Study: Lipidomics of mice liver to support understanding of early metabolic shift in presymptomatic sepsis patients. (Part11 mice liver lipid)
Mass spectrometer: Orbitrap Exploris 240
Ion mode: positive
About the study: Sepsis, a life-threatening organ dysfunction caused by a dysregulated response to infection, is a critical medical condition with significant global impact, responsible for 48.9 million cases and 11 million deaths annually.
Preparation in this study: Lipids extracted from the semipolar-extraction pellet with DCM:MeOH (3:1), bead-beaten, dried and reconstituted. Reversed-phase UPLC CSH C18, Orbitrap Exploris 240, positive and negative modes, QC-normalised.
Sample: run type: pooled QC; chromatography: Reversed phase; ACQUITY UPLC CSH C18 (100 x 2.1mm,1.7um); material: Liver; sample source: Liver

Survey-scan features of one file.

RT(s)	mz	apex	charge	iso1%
393	707.169	2.2e7	1	61
393	744.260	1.8e7	1	66
393	579.106	6.7e6	1	50
393	202.078	6.0e6	1	14
394	730.245	7.3e7	1	66
394	728.229	1.1e7	1	63
396	756.554	9.6e7	1	47
396	794.569	6.7e6	1	51
398	744.554	4.3e7	1	45
400	764.522	1.0e7	1	48
401	369.352	6.4e6	1	30
402	703.575	7.8e7	1	46
404	828.551	4.5e7	1	51
407	806.569	2.5e9	1	52
407	740.522	2.6e7	1	49
407	202.078	1.5e7	1	13
409	830.558	7.1e6	-	-
410	770.570	1.2e7	1	55
410	844.525	1.1e7	1	58
410	912.197	7.6e6	1	75
420	832.585	2.2e8	1	54
420	854.567	1.2e7	1	55
420	836.544	1.2e7	1	54
429	667.177	6.5e6	-	-
430	744.260	5.1e8	1	69
430	800.322	6.4e6	1	67
430	772.292	2.1e7	1	74
432	760.200	9.1e6	-	-
432	761.201	7.2e6	1	72
432	732.554	5.8e7	1	44
434	536.165	1.3e7	1	47
436	904.591	7.9e7	1	55
436	887.564	1.8e7	1	63
436	627.535	1.5e7	1	46
436	858.599	9.2e6	1	62
437	202.078	1.7e7	1	12
437	782.569	2.4e9	1	49
438	764.522	5.3e8	1	49
441	786.504	5.8e6	1	55
442	820.524	7.1e6	1	52
443	804.551	2.7e7	1	48
448	830.567	1.1e7	1	54
448	880.261	2.1e7	1	82
448	894.277	8.4e6	1	80
449	760.201	1.2e8	1	72
449	908.293	1.1e7	1	85
449	816.263	1.0e7	1	80
450	852.230	8.4e7	1	80
450	817.193	1.0e7	-	-
450	818.193	8.9e6	1	77
450	808.585	3.7e8	1	53
450	836.198	8.2e6	1	78
451	790.538	1.2e8	1	50
451	820.584	1.1e7	1	50
452	812.545	1.7e7	1	53
453	793.550	5.6e6	-	-
455	758.569	3.9e9	1	48
456	202.078	2.2e7	1	15
456	777.540	6.2e6	-	-
456	203.086	6.1e6	-	-
456	1148.843	7.0e6	-	-
458	1148.337	5.7e6	-	-
459	776.232	5.9e7	1	77
459	741.195	4.0e7	1	73
459	669.154	8.4e6	1	56
460	780.551	4.1e7	1	50
460	796.525	9.7e6	1	50
461	804.263	8.7e6	1	68
468	700.234	1.4e8	1	64
468	728.266	6.9e6	1	69
469	835.604	5.8e6	1	35
470	806.567	2.7e7	1	48
470	820.585	2.4e7	1	55
471	784.585	6.3e8	1	48
471	852.230	8.5e6	1	73
471	822.541	6.0e6	1	48
471	740.522	1.7e8	1	47
471	834.600	1.2e7	-	-
471	762.504	5.6e6	1	48
480	983.332	2.8e7	-	-
480	202.078	2.4e7	1	13
480	299.062	8.2e6	1	24
481	952.301	9.1e7	1	91
481	966.317	1.9e7	1	89
481	925.392	1.3e7	1	91
481	359.028	9.1e6	1	35
481	355.070	8.9e6	-	-
481	815.214	8.5e6	1	78
482	924.270	2.1e9	1	88
482	889.232	1.4e7	1	64
482	925.148	1.3e7	1	87
482	945.199	1.0e7	1	78
482	925.173	9.0e6	1	87
482	853.250	8.7e6	1	60
482	268.978	6.3e6	-	-
482	980.332	5.2e7	1	93
482	984.331	1.4e7	1	42
484	850.251	2.5e7	-	-
484	744.175	8.3e6	1	72
484	851.252	2.3e7	1	80
484	743.174	1.0e7	-	-
487	766.538	7.8e7	1	50
487	796.585	7.8e6	1	54
488	857.185	1.1e7	1	76
488	873.159	7.5e6	1	85
489	880.261	4.9e7	1	78
489	753.613	4.6e7	1	45
489	908.293	2.8e7	1	82
489	894.277	1.2e7	1	76
490	852.230	8.4e7	1	81
490	817.192	1.2e7	1	78
490	810.600	2.3e7	1	48
491	808.585	2.7e7	1	53
492	716.522	7.8e7	1	45
493	784.585	2.0e8	1	49
493	746.569	9.9e6	1	46
493	766.575	6.1e6	1	44
494	806.567	1.1e7	1	53
497	776.232	1.5e7	1	74
499	910.218	6.3e6	1	85
500	700.234	1.2e7	1	67
506	796.585	1.7e7	1	50
506	638.270	6.6e6	1	57
507	742.538	4.1e7	1	46
508	810.600	2.0e7	1	50
508	772.585	1.0e7	1	47
520	954.154	7.7e6	1	93
522	700.234	9.3e6	1	66
528	772.585	1.8e7	1	48
536	1104.170	1.1e7	1	106
539	724.527	7.8e6	1	48
540	810.601	1.3e7	1	47
542	834.600	4.4e8	1	54
542	856.582	2.3e7	1	53
542	872.556	6.2e6	1	55
542	928.249	6.0e6	-	-
542	891.212	5.8e6	-	-
544	1044.203	6.7e6	1	88
544	754.538	5.7e6	1	48
548	734.569	6.3e7	1	46
548	860.616	6.9e6	1	56
563	810.601	7.3e6	1	53
565	682.541	7.6e6	1	49
566	782.567	3.2e7	1	47
566	798.541	7.4e6	1	53
567	760.585	6.7e8	1	48
570	818.279	3.2e8	1	77
570	846.310	1.1e7	1	86
572	927.250	1.1e7	1	87
572	610.184	2.5e7	1	59
574	926.250	1.2e7	-	-
574	929.248	5.6e6	-	-
578	538.519	1.2e7	-	-
578	520.509	8.2e6	1	41
578	560.502	6.7e6	1	40
583	848.556	8.6e6	1	49
584	810.600	9.8e8	1	52
584	792.554	1.5e8	1	53
584	786.601	9.8e7	1	51
584	832.582	3.0e7	1	54
584	924.270	8.8e6	-	-
584	1105.170	6.1e6	1	104
585	202.078	8.7e6	-	-
589	834.220	5.0e7	1	79
589	836.616	2.9e7	1	55
589	894.186	1.1e8	1	82
591	950.249	6.0e6	1	88
591	922.217	1.7e7	1	84
591	936.233	7.2e6	1	85
608	786.600	1.1e9	1	49
608	808.582	4.0e7	-	-
608	824.556	1.0e7	1	55
609	984.236	2.7e7	1	95
609	202.078	8.3e6	-	-
610	809.586	2.1e7	-	-
610	1012.267	6.3e6	1	79
612	812.616	2.3e7	1	51
615	1044.203	2.7e7	1	98
622	774.253	7.4e7	1	72
624	862.251	1.8e7	-	-
624	863.252	1.7e7	1	85
624	819.192	9.3e6	1	60
625	834.220	1.6e8	1	81
627	817.193	1.6e7	1	74
627	848.616	5.7e6	1	45
627	1043.339	7.1e6	-	-
628	1057.350	2.6e7	1	57
628	203.086	5.7e6	-	-
629	202.078	2.4e7	1	17
629	1040.336	1.2e7	-	-
629	999.153	9.3e6	1	91
629	999.180	8.0e6	1	78
629	359.029	6.8e6	1	27
629	964.253	6.6e6	-	-
629	963.252	6.0e6	-	-
629	998.289	1.3e9	1	97
629	768.554	2.9e8	1	51
629	1019.218	7.0e6	1	88
629	299.062	6.0e6	-	-
630	1054.351	4.3e7	1	93
630	790.535	1.1e7	-	-
630	999.399	6.5e6	1	91
630	355.070	5.6e6	1	32
630	1041.337	1.2e7	1	94
630	999.426	9.4e6	1	85
630	965.251	6.2e6	-	-
631	1026.320	6.4e7	1	89
631	1021.216	6.4e6	1	72
631	1059.349	6.1e6	-	-
632	736.543	6.2e7	1	49
632	663.454	2.6e7	1	49
632	680.480	1.5e7	1	48
634	708.512	1.9e7	1	45
636	794.569	7.4e6	1	51
636	722.528	6.3e6	1	51
641	984.237	2.3e7	1	93
652	662.572	8.2e6	1	44
653	834.220	1.5e7	1	79
653	634.541	2.7e7	1	44
653	639.496	2.3e7	1	43
653	655.470	1.6e7	1	41
655	744.554	3.6e7	1	46
656	812.616	4.2e7	1	52
670	1044.204	1.1e7	1	100
684	834.220	5.8e7	1	79
684	712.289	6.8e6	1	62
707	1044.204	7.7e6	1	98
725	984.237	1.8e7	1	90
725	1012.268	6.0e6	1	90
732	1044.204	8.4e6	1	96
735	684.203	2.1e7	1	66
750	920.329	1.0e7	1	87
751	892.298	2.3e8	1	84
753	788.616	3.1e7	1	47
759	908.238	2.2e7	1	85
763	1040.299	7.2e6	1	97
782	984.237	3.2e7	1	95
782	1012.267	8.3e6	1	95
786	615.496	2.8e7	1	42
786	631.470	1.0e7	1	42
787	610.541	4.3e7	1	42
787	638.572	6.9e6	1	41
788	774.253	6.1e7	1	75
788	667.177	2.3e7	1	62
788	757.226	1.5e7	1	76
790	1128.370	1.1e8	1	111
790	1114.353	2.1e7	1	94
790	1093.236	1.1e7	-	-
790	268.978	6.8e6	-	-
790	1075.428	6.1e6	-	-
791	1072.308	2.3e9	1	102
791	1100.337	5.9e7	1	88
791	202.078	4.6e7	1	10
791	1073.156	1.6e7	1	86
791	1073.461	1.5e7	1	98
791	1094.237	1.3e7	1	90
791	203.086	1.1e7	-	-
791	1037.270	1.1e7	1	93
791	299.062	1.0e7	1	14
791	355.070	9.8e6	1	39
791	359.029	9.4e6	1	28
791	1099.321	9.4e6	-	-
791	285.010	7.1e6	-	-
791	814.632	1.1e7	1	69
791	1113.333	5.9e6	-	-
792	967.211	1.2e7	1	73
793	986.236	4.6e7	-	-
793	1040.300	3.2e7	1	91
793	988.234	1.5e7	-	-
793	848.272	1.3e8	1	84
793	636.556	7.5e7	1	50
793	641.512	3.3e7	1	46
793	657.486	1.1e7	1	39
793	1059.255	8.8e6	1	97
793	1012.267	8.8e6	1	98
793	1058.254	8.0e6	-	-
794	664.587	5.7e6	1	67
797	774.253	1.0e7	1	74
797	984.237	5.1e7	1	93
797	987.236	2.7e7	-	-
797	989.237	6.3e6	1	41
802	908.238	9.9e6	1	79
803	1044.204	3.2e7	1	100
803	1100.267	1.6e7	1	102
803	1134.254	2.5e7	1	105
803	1195.222	9.9e6	1	98
804	1072.234	9.4e6	1	95
804	744.206	9.4e6	1	69
805	1194.221	9.0e6	-	-
805	1197.220	7.4e6	1	59
806	924.270	1.6e7	1	86
809	984.237	1.1e8	1	94
809	1040.298	2.9e7	1	91
809	786.307	2.7e7	1	74
809	1012.267	1.7e7	1	96
809	1026.283	1.1e7	1	96
809	991.187	1.0e7	1	59
809	990.184	9.7e6	-	-
809	989.189	8.7e6	-	-
809	1005.166	7.4e6	1	84
809	967.212	6.4e6	1	87
812	924.270	9.7e7	1	90
812	952.301	1.3e7	1	82
812	817.193	6.8e6	1	78
814	966.317	7.2e8	1	91
814	1008.362	6.1e6	1	97
814	982.258	4.6e7	1	92
814	1022.380	2.7e7	1	87
814	994.348	1.4e7	1	95
814	1038.319	9.5e6	1	101
815	893.298	5.9e6	-	-
816	1146.327	2.0e9	1	111
816	1202.389	1.1e8	1	120
816	813.684	7.7e7	1	58
816	1174.356	5.2e7	1	96
816	202.078	3.3e7	1	8
816	1148.190	1.3e7	-	-
816	1169.255	1.0e7	1	58
816	1147.195	1.0e7	-	-
816	835.666	9.8e6	1	60
816	1113.287	9.8e6	-	-
816	1173.339	9.2e6	-	-
816	1148.459	8.8e6	-	-
816	359.029	8.6e6	1	22
816	355.070	7.7e6	1	39
816	1167.256	7.2e6	1	110
816	299.062	6.8e6	-	-
816	1111.290	6.5e6	-	-
816	203.086	6.3e6	-	-
816	1148.541	6.1e6	-	-
816	1187.353	5.7e6	-	-
816	1150.493	5.6e6	-	-
817	1188.370	1.8e7	1	113
817	1112.290	7.5e6	-	-
818	809.651	7.2e6	1	44
818	787.669	4.7e7	1	52
819	758.222	5.0e7	-	-
819	759.223	4.0e7	1	71
819	924.270	2.6e7	1	84
819	814.284	5.7e6	-	-
819	1134.254	2.5e7	-	-
819	1190.310	1.4e7	1	108
819	591.496	7.1e6	1	36
820	684.239	7.7e6	1	70
821	743.282	1.1e7	1	71
821	1132.273	6.6e6	1	101
821	742.281	1.5e7	-	-
822	617.512	1.9e7	1	40
822	1387.194	1.2e7	1	109
822	1386.193	9.0e6	-	-
822	633.486	6.5e6	1	41
823	612.556	1.8e7	1	41
823	662.572	1.8e7	1	47
823	667.527	1.3e7	1	42
824	922.291	1.2e8	1	94
824	1297.144	1.3e7	1	111
824	1352.206	1.1e7	1	134
824	1296.143	1.0e7	-	-
825	980.332	8.6e6	1	96
826	926.272	6.0e7	1	56
826	638.572	2.5e7	1	42
826	952.301	1.7e7	1	86
826	643.527	1.5e7	1	41
826	1267.202	6.2e6	1	62
827	1058.256	7.4e6	1	92
829	620.598	7.5e6	1	50
830	1176.210	4.0e7	1	112
830	1236.177	3.9e7	1	114
830	1292.239	1.9e7	1	121
830	1232.273	1.6e7	1	113
830	1086.160	9.1e6	1	105
830	1264.206	6.6e6	1	120
831	1076.287	2.0e7	1	62
831	664.588	5.6e6	1	55
833	1026.193	6.4e7	1	94
833	1082.255	6.2e6	1	107
833	646.613	1.1e7	1	47
833	668.595	7.0e6	1	50
835	1074.287	2.2e7	1	102
835	1077.286	1.3e7	-	-
835	1186.310	6.6e6	1	78
836	1220.346	1.3e9	1	118
836	1276.408	1.0e8	1	125
836	202.078	2.7e7	1	9
836	1248.374	2.6e7	1	122
836	1262.388	1.5e7	1	115
836	1242.274	1.2e7	1	94
836	1130.349	1.1e7	1	108
836	1221.162	1.0e7	1	103
836	1222.197	8.6e6	3	136
836	1241.275	7.8e6	-	-
836	1221.198	7.8e6	3	155
836	1137.254	8.4e6	1	54
836	1117.242	7.8e6	1	94
837	1191.316	1.5e7	1	91
837	736.543	1.5e7	-	-
837	1190.313	1.3e7	-	-
837	801.684	8.3e6	1	52
838	1329.226	1.4e7	-	-
838	1382.290	6.4e6	1	114
